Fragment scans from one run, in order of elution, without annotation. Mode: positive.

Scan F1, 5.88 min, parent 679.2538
367.1445 ... 540 / 366.1416 ... 2184 / 365.1381 ... 10000 / 339.1093 ... 105 / 338.1088 ... 817 / 337.1063 ... 5005 / 243.0980 ... 140

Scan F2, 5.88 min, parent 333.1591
285.0636 ... 102 / 215.0239 ... 603 / 197.0107 ... 319 / 179.0009 ... 219 / 150.0638 ... 1112 / 149.0601 ... 10000 / 106.0370 ... 268 / 105.0342 ... 2795

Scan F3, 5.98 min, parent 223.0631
216.0301 ... 674 / 215.0242 ... 10000 / 198.0182 ... 790 / 197.0134 ... 6890 / 181.0425 ... 713 / 179.0033 ... 3384 / 168.9953 ... 603 / 160.9916 ... 1600 / 150.9812 ... 505 / 149.0610 ... 577 / 119.0037 ... 862 / 105.0362 ... 7759 / 95.0486 ... 1841 / 77.0402 ... 1594

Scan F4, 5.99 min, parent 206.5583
198.0184 ... 470 / 197.0122 ... 6875 / 179.0017 ... 3467 / 168.9990 ... 385 / 160.9931 ... 1516 / 150.9846 ... 1595 / 117.0053 ... 425 / 105.0355 ... 10000 / 95.0517 ... 1371 / 77.0403 ... 1080

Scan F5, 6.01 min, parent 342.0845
285.0305 ... 199 / 284.0310 ... 237 / 283.0268 ... 1558 / 265.0149 ... 504 / 257.0106 ... 197 / 239.0007 ... 1478 / 230.9960 ... 372 / 220.9917 ... 307 / 212.9851 ... 1504 / 195.0106 ... 828 / 194.9741 ... 432 / 176.9999 ... 384 / 168.9965 ... 774 / 164.0809 ... 216 / 163.0758 ... 2106 / 150.9845 ... 2025 / 150.0638 ... 594 / 149.0604 ... 5776 / 106.0384 ... 620 / 105.0346 ... 10000 / 95.0507 ... 553 / 77.0408 ... 393

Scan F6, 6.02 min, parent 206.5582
201.0060 ... 320 / 198.0172 ... 364 / 197.0132 ... 8989 / 179.0021 ... 3665 / 168.9955 ... 562 / 160.9932 ... 1958 / 150.9855 ... 1663 / 117.0012 ... 417 / 106.0369 ... 708 / 105.0351 ... 10000 / 95.0501 ... 1614 / 77.0399 ... 1647

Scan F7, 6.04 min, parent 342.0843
284.0272 ... 255 / 283.0274 ... 1727 / 265.0100 ... 348 / 239.0007 ... 1521 / 230.9972 ... 389 / 220.9900 ... 353 / 212.9845 ... 1167 / 196.0125 ... 166 / 195.0100 ... 853 / 194.9757 ... 260 / 177.0016 ... 414 / 168.9947 ... 656 / 164.9964 ... 182 / 164.0774 ... 378 / 163.0765 ... 2793 / 150.9848 ... 1550 / 150.0621 ... 356 / 149.0606 ... 4548 / 106.0387 ... 704 / 105.0343 ... 10000 / 95.0507 ... 454 / 77.0392 ... 293

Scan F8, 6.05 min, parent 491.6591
477.1112 ... 224 / 476.1138 ... 883 / 475.1088 ... 3193 / 399.0791 ... 326 / 390.0982 ... 248 / 389.0922 ... 850 / 372.0844 ... 290 / 371.0816 ... 1665 / 345.0649 ... 410 / 336.0938 ... 221 / 335.1021 ... 1236 / 334.0981 ... 10000 / 285.0657 ... 1085 / 267.0555 ... 763 / 215.0237 ... 1508 / 197.0131 ... 1058 / 179.0031 ... 634 / 160.9920 ... 346 / 150.0638 ... 784 / 149.0605 ... 7852 / 106.0366 ... 462 / 105.0346 ... 5259

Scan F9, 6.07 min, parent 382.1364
382.1333 ... 10000 / 373.2239 ... 1163 / 355.2120 ... 1781 / 337.2046 ... 1163 / 215.0278 ... 1235 / 149.0592 ... 3763 / 105.0351 ... 3103

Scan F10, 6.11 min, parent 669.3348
669.3330 ... 1470 / 622.0315 ... 870 / 392.2411 ... 916 / 391.2371 ... 3335 / 389.2198 ... 346 / 375.2380 ... 306 / 374.2318 ... 2202 / 373.2279 ... 10000 / 371.2110 ... 619 / 355.2144 ... 1115 / 355.1660 ... 282 / 353.0797 ... 414 / 338.1080 ... 429 / 337.1037 ... 729 / 163.0738 ... 312

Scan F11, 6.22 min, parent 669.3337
669.3369 ... 1301 / 667.3196 ... 169 / 622.0300 ... 557 / 396.2408 ... 164 / 393.2475 ... 146 / 392.2427 ... 393 / 391.2387 ... 3494 / 389.2183 ... 222 / 375.2357 ... 188 / 374.2314 ... 1340 / 373.2278 ... 10000 / 371.2115 ... 847 / 356.2188 ... 219 / 355.2164 ... 2056 / 353.1973 ... 278 / 353.0930 ... 146 / 338.1110 ... 410 / 337.2086 ... 146 / 337.1073 ... 2502 / 261.1012 ... 193 / 247.0827 ... 146 / 233.0804 ... 230

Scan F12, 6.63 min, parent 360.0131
297.4905 ... 545 / 164.0822 ... 1279 / 163.0759 ... 10000 / 105.0343 ... 7637

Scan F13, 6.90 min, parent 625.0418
623.0360 ... 1807 / 622.0334 ... 10000 / 558.0205 ... 384 / 541.0117 ... 139 / 540.0095 ... 1066 / 477.9923 ... 379 / 475.9964 ... 230 / 455.9901 ... 173 / 415.9751 ... 134 / 413.9796 ... 116 / 393.9713 ... 195 / 331.9553 ... 102

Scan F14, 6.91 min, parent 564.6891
562.4965 ... 1823 / 562.4095 ... 3728 / 561.3994 ... 4900 / 539.2813 ... 1527 / 452.2395 ... 1373 / 451.2319 ... 2710 / 407.2079 ... 2947 / 363.1846 ... 2190 / 291.2311 ... 2355 / 251.0828 ... 1301 / 248.2111 ... 1573 / 247.2070 ... 4780 / 177.1119 ... 2793 / 166.0943 ... 1479 / 149.0592 ... 1646 / 144.0784 ... 2461 / 133.0868 ... 10000 / 131.0675 ... 1349 / 121.0660 ... 3208 / 89.0610 ... 4888

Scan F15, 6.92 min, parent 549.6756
546.3747 ... 1172 / 525.2919 ... 1324 / 495.2628 ... 3630 / 475.2044 ... 1783 / 451.2368 ... 2522 / 407.2057 ... 2242 / 355.2168 ... 1669 / 338.1091 ... 1554 / 337.2065 ... 2484 / 337.1104 ... 10000 / 291.2345 ... 2598 / 247.2076 ... 4395 / 178.1171 ... 1185 / 177.1140 ... 3477 / 166.0900 ... 2306 / 165.0939 ... 2292 / 147.0775 ... 1414 / 133.0869 ... 4714 / 121.0642 ... 2318 / 102.0667 ... 1159 / 89.0613 ... 5312

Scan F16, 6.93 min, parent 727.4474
727.4423 ... 10000 / 725.4415 ... 288 / 724.9552 ... 424 / 724.4315 ... 484 / 495.2596 ... 236 / 451.2354 ... 504 / 407.2027 ... 323 / 292.2359 ... 218 / 291.2329 ... 432 / 248.2094 ... 267 / 247.2084 ... 825 / 221.1381 ... 242 / 188.1053 ... 443 / 177.1130 ... 596 / 175.0959 ... 246 / 166.0905 ... 361 / 165.0926 ... 244 / 147.0814 ... 237 / 144.0773 ... 371 / 133.0875 ... 1411 / 121.0653 ... 354 / 89.0612 ... 800

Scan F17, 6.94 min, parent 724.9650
495.2610 ... 1218 / 451.2348 ... 2046 / 407.2112 ... 1727 / 355.2184 ... 887 / 292.2340 ... 1229 / 291.2344 ... 3914 / 247.2060 ... 5454 / 225.1309 ... 980 / 221.1383 ... 1617 / 218.1235 ... 829 / 188.1060 ... 1635 / 177.1127 ... 5195 / 175.0991 ... 1194 / 166.0921 ... 2273 / 165.0928 ... 2227 / 155.1008 ... 1026 / 144.0773 ... 2128 / 133.0867 ... 10000 / 124.0788 ... 817 / 121.0661 ... 2742 / 102.0685 ... 1322 / 89.0606 ... 4778

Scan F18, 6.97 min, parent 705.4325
705.4294 ... 10000 / 703.4257 ... 312 / 702.9276 ... 497 / 702.4178 ... 698 / 495.2556 ... 150 / 451.2321 ... 464 / 409.0539 ... 226 / 407.2088 ... 383 / 407.0597 ... 553 / 366.1392 ... 270 / 365.1383 ... 2117 / 291.2316 ... 451 / 248.2067 ... 156 / 247.2061 ... 646 / 188.1057 ... 317 / 177.1125 ... 643 / 166.0905 ... 373 / 165.0918 ... 187 / 144.0782 ... 602 / 133.0874 ... 1097 / 121.0664 ... 206 / 89.0611 ... 365

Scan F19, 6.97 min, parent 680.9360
495.2614 ... 206 / 451.2340 ... 280 / 407.2057 ... 288 / 367.1413 ... 257 / 366.1414 ... 2024 / 365.1377 ... 10000 / 365.0620 ... 162 / 339.1113 ... 201 / 338.1098 ... 807 / 337.1061 ... 5063 / 291.2339 ... 436 / 247.2080 ... 799 / 221.1400 ... 173 / 188.1010 ... 165 / 177.1134 ... 519 / 166.0909 ... 332 / 165.0932 ... 218 / 144.0793 ... 456 / 133.0870 ... 1055 / 121.0665 ... 177 / 89.0612 ... 462 / 80.0566 ... 161

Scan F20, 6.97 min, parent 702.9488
495.2656 ... 2178 / 451.2341 ... 2705 / 409.0587 ... 1907 / 407.2050 ... 3015 / 407.0627 ... 7358 / 365.1387 ... 9482 / 337.1034 ... 1843 / 291.2328 ... 4175 / 247.2059 ... 7861 / 210.1134 ... 2333 / 188.1061 ... 1443 / 177.1132 ... 6211 / 175.0970 ... 1700 / 166.0907 ... 3530 / 165.0898 ... 1920 / 149.0969 ... 1700 / 147.0818 ... 1816 / 144.0779 ... 2964 / 133.0859 ... 10000 / 121.0666 ... 2720 / 89.0608 ... 4626 / 71.0880 ... 1881

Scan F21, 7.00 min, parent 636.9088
634.4255 ... 3193 / 633.4300 ... 3362 / 495.2572 ... 2168 / 452.2364 ... 1912 / 451.2303 ... 3447 / 408.2108 ... 1792 / 407.2050 ... 3636 / 365.1382 ... 1571 / 337.1051 ... 2526 / 291.2314 ... 4557 / 247.2066 ... 8961 / 221.1396 ... 2321 / 188.1035 ... 2236 / 177.1134 ... 4762 / 166.0920 ... 4300 / 165.0908 ... 3362 / 149.0969 ... 1587 / 144.0784 ... 2475 / 133.0871 ... 10000 / 124.0796 ... 1741 / 121.0644 ... 3447 / 89.0599 ... 5052

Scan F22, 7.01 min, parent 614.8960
495.2646 ... 3251 / 451.2330 ... 4345 / 407.2086 ... 2920 / 407.0589 ... 1310 / 337.1041 ... 10000 / 291.2344 ... 4561 / 247.2071 ... 5822 / 221.1352 ... 1360 / 199.0939 ... 1460 / 188.1019 ... 1692 / 177.1128 ... 5689 / 166.0917 ... 2321 / 165.0910 ... 2937 / 149.0622 ... 1891 / 147.0812 ... 2039 / 144.0790 ... 1908 / 133.0866 ... 9569 / 124.0833 ... 1377 / 121.0651 ... 3299 / 89.0610 ... 5340 / 85.1035 ... 1841

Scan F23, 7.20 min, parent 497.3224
497.3233 ... 10000 / 495.3130 ... 738 / 494.8159 ... 1340 / 494.5710 ... 856 / 494.3189 ... 1141 / 357.2326 ... 850 / 340.2137 ... 478 / 339.2243 ... 775 / 133.0855 ... 571 / 105.0328 ... 608 / 90.0651 ... 577 / 89.0593 ... 788

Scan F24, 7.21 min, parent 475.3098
475.3090 ... 10000 / 473.3511 ... 918 / 473.3087 ... 925 / 472.8024 ... 845 / 472.2976 ... 1578 / 251.0817 ... 502 / 144.0823 ... 581

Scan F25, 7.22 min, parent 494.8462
375.2417 ... 4011 / 339.2195 ... 5101 / 335.1902 ... 5052 / 177.1117 ... 4903 / 133.0871 ... 9362 / 105.0358 ... 6041 / 89.0600 ... 10000

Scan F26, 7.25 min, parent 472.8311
177.1122 ... 10000 / 144.0768 ... 5564 / 133.0870 ... 7486 / 71.0904 ... 6361

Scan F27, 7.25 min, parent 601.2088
601.2085 ... 10000 / 599.3608 ... 410 / 480.1743 ... 356 / 479.1717 ... 812 / 409.0633 ... 315 / 407.0579 ... 435 / 382.1060 ... 576 / 381.0976 ... 2133 / 317.1806 ... 406 / 233.0795 ... 2157 / 177.1157 ... 431 / 133.0856 ... 650 / 113.1328 ... 344 / 89.0625 ... 758

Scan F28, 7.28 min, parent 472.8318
337.1057 ... 7539 / 215.0222 ... 7539 / 149.0620 ... 6439 / 133.0862 ... 7539 / 89.0581 ... 10000

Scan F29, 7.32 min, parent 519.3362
519.3362 ... 10000 / 517.3753 ... 3027 / 517.3242 ... 576 / 516.8282 ... 819 / 516.3265 ... 1775 / 407.0712 ... 587 / 177.1135 ... 551 / 149.0601 ... 297 / 133.0866 ... 644 / 89.0592 ... 433

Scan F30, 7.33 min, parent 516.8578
494.3195 ... 3304 / 333.1883 ... 3435 / 177.1137 ... 5565 / 166.0907 ... 4043 / 155.0990 ... 3392 / 144.0784 ... 5043 / 133.0868 ... 10000 / 89.0614 ... 6259

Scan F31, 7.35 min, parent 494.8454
365.1422 ... 2708 / 333.1899 ... 2453 / 289.1698 ... 3535 / 177.1113 ... 5861 / 144.0786 ... 2644 / 133.0853 ... 5892 / 105.0337 ... 2580 / 103.0400 ... 2834 / 89.0615 ... 10000

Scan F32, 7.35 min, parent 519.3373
519.3370 ... 9565 / 517.3730 ... 10000 / 517.2685 ... 423 / 516.8283 ... 1375 / 516.3295 ... 1340 / 333.1909 ... 397 / 166.0894 ... 357 / 133.0882 ... 793 / 105.0347 ... 397 / 89.0602 ... 441

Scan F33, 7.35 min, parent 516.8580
177.1127 ... 5964 / 166.0939 ... 5000 / 133.0867 ... 7347 / 105.0383 ... 4640 / 89.0607 ... 10000

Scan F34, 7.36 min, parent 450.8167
407.0579 ... 8154 / 277.1001 ... 5126 / 215.0251 ... 10000 / 205.1227 ... 3898 / 197.0126 ... 3898 / 149.0610 ... 9690 / 133.0878 ... 9540 / 89.0608 ... 8566

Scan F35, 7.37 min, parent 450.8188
407.0595 ... 10000 / 215.0225 ... 8644 / 179.0014 ... 4802 / 177.1147 ... 5818 / 149.0592 ... 7003 / 133.0878 ... 6663 / 105.0350 ... 8414 / 103.0425 ... 4405 / 89.0583 ... 4857

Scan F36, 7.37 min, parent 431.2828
431.2826 ... 2859 / 429.3201 ... 10000 / 429.2788 ... 1300 / 428.7771 ... 2279 / 428.2744 ... 2302 / 407.0557 ... 697 / 406.7617 ... 656 / 311.2993 ... 539 / 277.0925 ... 580 / 251.0797 ... 873 / 215.0218 ... 1218 / 197.0149 ... 515 / 149.0599 ... 445 / 133.0855 ... 703 / 105.0335 ... 645 / 89.0620 ... 650

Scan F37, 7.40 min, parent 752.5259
752.5255 ... 10000 / 337.1061 ... 198

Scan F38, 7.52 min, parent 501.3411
501.3441 ... 10000 / 444.3265 ... 359 / 443.3348 ... 658 / 149.0596 ... 397 / 105.0335 ... 333

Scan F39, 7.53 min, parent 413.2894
413.2902 ... 10000 / 197.0087 ... 529 / 179.0027 ... 569 / 149.0597 ... 1512 / 105.0335 ... 1191

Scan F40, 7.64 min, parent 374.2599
356.2179 ... 327 / 355.2163 ... 1545 / 338.2105 ... 1575 / 337.2059 ... 10000 / 319.1948 ... 1831 / 263.2365 ... 920 / 206.1252 ... 953 / 197.1219 ... 503 / 167.0241 ... 1899 / 149.1314 ... 357 / 149.0604 ... 408 / 149.0119 ... 3352 / 131.0019 ... 2852 / 123.1191 ... 655 / 121.1004 ... 393 / 109.1022 ... 411 / 105.0381 ... 310 / 100.9912 ... 322 / 95.0865 ... 1039 / 93.0699 ... 316 / 81.0702 ... 813 / 67.0546 ... 432

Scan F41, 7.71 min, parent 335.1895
335.1870 ... 2494 / 333.1521 ... 2732 / 331.1339 ... 1045 / 329.1235 ... 1057 / 255.0691 ... 1010 / 215.0251 ... 1639 / 197.0182 ... 1093 / 189.0071 ... 1615 / 179.0039 ... 998 / 169.0134 ... 1176 / 165.0025 ... 1247 / 155.0100 ... 1140 / 150.0639 ... 4644 / 149.0606 ... 10000 / 106.0386 ... 914 / 105.0352 ... 7314

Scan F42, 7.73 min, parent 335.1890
335.1895 ... 1277 / 215.0264 ... 1169 / 189.0032 ... 907 / 150.0638 ... 3579 / 149.0614 ... 10000 / 105.0346 ... 3032

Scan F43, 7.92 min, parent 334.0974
179.0039 ... 312 / 150.0646 ... 1139 / 149.0608 ... 10000 / 106.0375 ... 378 / 105.0337 ... 2200

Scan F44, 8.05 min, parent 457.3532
457.3531 ... 10000 / 455.3521 ... 1500 / 437.3392 ... 660 / 421.3383 ... 324 / 337.2062 ... 324 / 149.0596 ... 748 / 105.0352 ... 461

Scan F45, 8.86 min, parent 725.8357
725.8350 ... 10000 / 680.4557 ... 573 / 679.4608 ... 1453 / 666.4824 ... 560 / 563.3785 ... 873 / 525.3531 ... 606 / 506.3415 ... 612 / 496.3357 ... 704 / 467.3096 ... 1179 / 448.2949 ... 515 / 447.2939 ... 1355 / 438.7984 ... 638 / 438.2887 ... 1010 / 409.2717 ... 1322 / 389.2554 ... 808 / 380.2437 ... 697 / 337.1049 ... 1439 / 313.2028 ... 554 / 273.1898 ... 626 / 233.1759 ... 860 / 157.1225 ... 495 / 99.0818 ... 749

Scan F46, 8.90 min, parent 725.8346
725.8361 ... 10000 / 679.4769 ... 681 / 621.4182 ... 681 / 564.3870 ... 457 / 563.3750 ... 513 / 554.3767 ... 573 / 525.3586 ... 671 / 505.3333 ... 662 / 496.8277 ... 657 / 496.3418 ... 569 / 467.3130 ... 960 / 447.2944 ... 988 / 438.7837 ... 480 / 438.2875 ... 555 / 409.2697 ... 1487 / 389.2514 ... 956 / 380.2463 ... 1170 / 337.1086 ... 709 / 313.1968 ... 475 / 175.1311 ... 615 / 157.1226 ... 825 / 117.0917 ... 643

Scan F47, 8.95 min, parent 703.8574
701.5097 ... 277 / 565.5076 ... 248 / 564.5061 ... 1098 / 563.5048 ... 1759 / 366.1366 ... 1163 / 365.1356 ... 5864 / 337.1041 ... 767 / 294.2802 ... 306 / 233.1759 ... 254 / 185.0775 ... 354 / 184.0742 ... 10000 / 175.1371 ... 782 / 157.1248 ... 248 / 117.0930 ... 593 / 115.0739 ... 441 / 108.0868 ... 641 / 99.0808 ... 316 / 87.0460 ... 370

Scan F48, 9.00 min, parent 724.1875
679.4572 ... 6655 / 621.4159 ... 7759 / 563.3834 ... 5293 / 554.8789 ... 5698 / 505.3350 ... 7314 / 496.8350 ... 5366 / 496.3301 ... 9302 / 467.8103 ... 5771 / 467.3115 ... 6289 / 447.2892 ... 7388 / 438.2905 ... 10000 / 409.7736 ... 6509 / 409.2698 ... 6064 / 389.2458 ... 4817 / 380.2426 ... 6729 / 371.2439 ... 4854 / 351.2249 ... 7061 / 186.1217 ... 3933 / 184.0732 ... 8384 / 157.1197 ... 4229 / 155.0784 ... 4265 / 117.0925 ... 6875

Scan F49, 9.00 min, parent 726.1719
726.1693 ... 10000 / 680.4672 ... 760 / 679.4619 ... 1244 / 563.3757 ... 569 / 554.8643 ... 569 / 525.8466 ... 970 / 505.3360 ... 820 / 496.8309 ... 657 / 496.3303 ... 858 / 467.8069 ... 597 / 467.3098 ... 1375 / 447.2969 ... 1119 / 438.7916 ... 690 / 438.2883 ... 1101 / 409.2724 ... 1352 / 389.2542 ... 1296 / 351.2235 ... 531 / 337.1076 ... 1175 / 331.2083 ... 867 / 186.1233 ... 881 / 175.1355 ... 886 / 117.0898 ... 741

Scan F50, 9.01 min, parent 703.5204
701.4697 ... 450 / 700.9829 ... 1028 / 700.4863 ... 2754 / 699.9814 ... 3315 / 565.5173 ... 466 / 564.5023 ... 742 / 563.5034 ... 2983 / 366.1397 ... 1421 / 365.1375 ... 9995 / 337.1088 ... 843 / 233.1738 ... 1230 / 185.0751 ... 455 / 184.0739 ... 10000 / 175.1313 ... 781 / 157.1233 ... 478 / 117.0924 ... 2084 / 111.1179 ... 506 / 108.0861 ... 731 / 99.0809 ... 759

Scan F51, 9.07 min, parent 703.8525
701.4837 ... 622 / 700.9841 ... 482 / 700.4820 ... 1028 / 699.9820 ... 665 / 564.5088 ... 1174 / 563.5050 ... 3057 / 401.3519 ... 476 / 384.3205 ... 465 / 366.1407 ... 3057 / 365.1368 ... 10000 / 337.1056 ... 850 / 233.1749 ... 590 / 185.0778 ... 763 / 184.0737 ... 7183 / 175.1319 ... 1732 / 157.1226 ... 1044 / 117.0908 ... 2040 / 115.0739 ... 785 / 108.0878 ... 709 / 87.0457 ... 876

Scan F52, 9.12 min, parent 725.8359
725.8358 ... 10000 / 679.4594 ... 515 / 621.4241 ... 839 / 583.3983 ... 379 / 563.3806 ... 845 / 525.8583 ... 396 / 505.3353 ... 602 / 496.8354 ... 453 / 496.3348 ... 897 / 467.3136 ... 490 / 447.2946 ... 909 / 438.7871 ... 412 / 438.2929 ... 1136 / 409.2702 ... 513 / 389.2515 ... 829 / 380.2510 ... 375 / 233.1703 ... 421 / 186.1226 ... 548 / 175.1326 ... 629 / 157.1028 ... 447 / 117.0918 ... 559 / 99.0812 ... 503

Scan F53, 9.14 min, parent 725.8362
725.8369 ... 10000 / 679.4623 ... 666 / 621.4188 ... 481 / 583.3994 ... 540 / 563.3820 ... 927 / 554.3783 ... 389 / 525.3566 ... 631 / 505.3386 ... 730 / 496.3345 ... 605 / 467.8115 ... 378 / 467.3143 ... 843 / 447.2955 ... 589 / 438.7941 ... 497 / 438.2890 ... 784 / 409.2674 ... 389 / 389.2523 ... 583 / 380.7503 ... 496 / 380.2415 ... 459 / 331.2104 ... 355 / 313.2025 ... 455 / 215.1458 ... 353 / 117.0915 ... 703

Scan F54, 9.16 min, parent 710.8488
621.4236 ... 1174 / 563.3820 ... 1033 / 505.3334 ... 1060 / 447.2940 ... 1606 / 389.2519 ... 910 / 371.2460 ... 710 / 366.1422 ... 2783 / 365.1377 ... 10000 / 337.1087 ... 951 / 233.1756 ... 1842 / 224.1728 ... 696 / 195.1491 ... 1069 / 175.1342 ... 2993 / 166.1296 ... 1233 / 159.1374 ... 860 / 157.1223 ... 2152 / 137.1072 ... 1542 / 117.0914 ... 3357 / 115.0754 ... 1892 / 108.0861 ... 2079 / 99.0795 ... 773 / 87.0439 ... 1306

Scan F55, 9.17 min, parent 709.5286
706.4824 ... 635 / 706.1598 ... 565 / 679.4623 ... 446 / 621.4194 ... 668 / 563.3759 ... 853 / 505.3434 ... 499 / 447.2968 ... 463 / 389.2547 ... 790 / 366.1409 ... 2693 / 365.1374 ... 10000 / 337.1049 ... 1376 / 233.1748 ... 1147 / 184.0743 ... 450 / 175.1333 ... 1869 / 166.1262 ... 651 / 157.1212 ... 995 / 137.1080 ... 1151 / 117.0921 ... 2347 / 115.0766 ... 711 / 108.0865 ... 1842 / 99.0819 ... 565 / 81.0323 ... 456

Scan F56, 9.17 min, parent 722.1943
679.4634 ... 3591 / 621.4240 ... 5532 / 563.3814 ... 6699 / 525.3538 ... 4492 / 505.3347 ... 4912 / 496.8332 ... 4175 / 496.3295 ... 6904 / 467.8168 ... 5659 / 467.3146 ... 7578 / 447.2931 ... 6929 / 438.7953 ... 5967 / 438.2894 ... 8057 / 409.7719 ... 4631 / 409.2685 ... 9478 / 389.2530 ... 5557 / 380.2463 ... 5659 / 351.2254 ... 4912 / 331.2114 ... 3821 / 313.1989 ... 3540 / 184.0741 ... 8237 / 175.1332 ... 3667 / 117.0915 ... 10000

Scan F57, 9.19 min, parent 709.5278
706.4827 ... 640 / 680.4612 ... 605 / 679.4651 ... 829 / 621.4279 ... 815 / 545.3649 ... 529 / 505.3301 ... 616 / 447.2964 ... 629 / 389.2551 ... 660 / 366.1413 ... 2303 / 365.1360 ... 10000 / 337.1057 ... 1245 / 233.1729 ... 973 / 186.1248 ... 850 / 175.1326 ... 2576 / 166.1293 ... 764 / 157.1213 ... 846 / 137.1067 ... 1066 / 117.0919 ... 3359 / 115.0749 ... 1066 / 108.0867 ... 2996 / 99.0813 ... 1035 / 87.0453 ... 842

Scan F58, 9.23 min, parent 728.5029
728.5012 ... 2383 / 726.8408 ... 928 / 726.5063 ... 3032 / 726.3737 ... 147 / 726.3315 ... 130 / 726.1706 ... 6831 / 726.0700 ... 285 / 725.8361 ... 10000 / 725.7241 ... 200 / 725.5029 ... 7710 / 725.3546 ... 126 / 621.4230 ... 175 / 563.3824 ... 206 / 505.3314 ... 203 / 438.7892 ... 132 / 389.2532 ... 147 / 338.1104 ... 133 / 337.1044 ... 222 / 186.1239 ... 155 / 184.0732 ... 375 / 157.1017 ... 125 / 117.0919 ... 164

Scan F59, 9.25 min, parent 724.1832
679.4628 ... 6875 / 621.4193 ... 6470 / 563.3790 ... 6284 / 554.3732 ... 3110 / 525.3526 ... 4646 / 505.3359 ... 7627 / 496.8351 ... 3950 / 496.3336 ... 8188 / 467.8160 ... 3149 / 467.3096 ... 7217 / 447.2915 ... 10000 / 438.7924 ... 4316 / 438.2882 ... 8491 / 409.2684 ... 5801 / 389.2520 ... 7100 / 380.2464 ... 6260 / 337.1053 ... 7417 / 233.1747 ... 4055 / 184.0733 ... 4094 / 175.1327 ... 5146 / 157.1063 ... 4568 / 117.0907 ... 6011

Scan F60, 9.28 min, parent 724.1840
679.4636 ... 8193 / 621.4159 ... 7188 / 563.3760 ... 7515 / 525.8546 ... 3232 / 525.3566 ... 5522 / 505.3356 ... 7866 / 496.8352 ... 5654 / 496.3297 ... 8379 / 467.8093 ... 4084 / 467.3115 ... 6230 / 447.2945 ... 9712 / 438.7936 ... 5210 / 438.2903 ... 10000 / 409.2643 ... 4292 / 389.2513 ... 7593 / 380.2477 ... 4268 / 337.1069 ... 6938 / 233.1779 ... 3508 / 186.1230 ... 7266 / 175.1341 ... 4607 / 117.0916 ... 7358 / 115.0760 ... 3953

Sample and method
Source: Homo sapiens
Instrument: maXis
Preparation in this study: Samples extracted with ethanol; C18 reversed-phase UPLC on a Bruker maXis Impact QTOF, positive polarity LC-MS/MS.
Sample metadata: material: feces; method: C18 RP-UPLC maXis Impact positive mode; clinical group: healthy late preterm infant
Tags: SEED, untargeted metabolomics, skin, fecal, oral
